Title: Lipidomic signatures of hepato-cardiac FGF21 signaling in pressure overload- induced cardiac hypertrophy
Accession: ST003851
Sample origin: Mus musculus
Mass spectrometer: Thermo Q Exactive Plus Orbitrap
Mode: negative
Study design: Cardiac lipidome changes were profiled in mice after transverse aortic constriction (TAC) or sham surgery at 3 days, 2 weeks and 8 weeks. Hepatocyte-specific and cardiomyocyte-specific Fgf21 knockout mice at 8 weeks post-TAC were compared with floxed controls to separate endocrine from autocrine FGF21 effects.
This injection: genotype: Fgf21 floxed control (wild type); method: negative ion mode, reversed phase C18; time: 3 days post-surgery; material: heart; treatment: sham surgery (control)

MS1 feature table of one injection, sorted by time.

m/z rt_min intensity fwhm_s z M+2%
978.5081 7.52 1.4e5 9 - -
156.8936 7.52 8.2e4 38 - -
1012.5082 7.52 7.0e4 7 - -
768.5405 7.52 6.5e4 5 - -
768.5565 7.54 1.6e5 12 - -
976.5077 7.54 1.5e5 11 - -
355.0204 7.54 1.4e5 33 - -
415.0217 7.54 1.1e5 37 - -
152.9956 7.54 1.1e5 4 - -
886.4401 7.54 8.8e4 11 - -
896.5641 7.54 8.7e4 13 - -
417.0175 7.54 8.3e4 15 - -
433.0484 7.54 7.9e4 14 - -
353.0247 7.54 7.9e4 13 - -
423.0086 7.54 7.0e4 35 - -
601.0310 7.54 7.0e4 36 - -
255.0260 7.54 6.8e4 34 - -
507.0283 7.54 6.6e4 11 - -
320.9984 7.54 6.4e4 8 - -
679.0592 7.54 6.3e4 14 - -
249.0155 7.54 6.3e4 33 - -
299.0164 7.54 6.2e4 13 - -
948.4710 7.55 2.3e5 12 1 -
838.5522 7.55 1.8e5 10 - -
291.0074 7.55 1.4e5 23 - -
238.9945 7.55 7.6e4 38 - -
923.5664 7.55 6.7e4 8 - -
825.5504 7.55 6.3e4 13 - -
344.9984 7.55 6.2e4 11 - -
977.5067 7.56 2.1e5 13 - -
487.0208 7.56 1.2e5 37 - -
337.0299 7.56 1.1e5 37 - -
1013.5070 7.56 9.4e4 9 1 -
943.5572 7.56 9.0e4 12 - -
268.9857 7.56 7.7e4 41 - -
363.0096 7.56 6.7e4 29 - -
405.0176 7.57 1.0e5 39 - -
734.5144 7.57 9.2e4 13 1 -
183.0064 7.57 7.6e4 43 - -
230.9880 7.57 7.4e4 4 - -
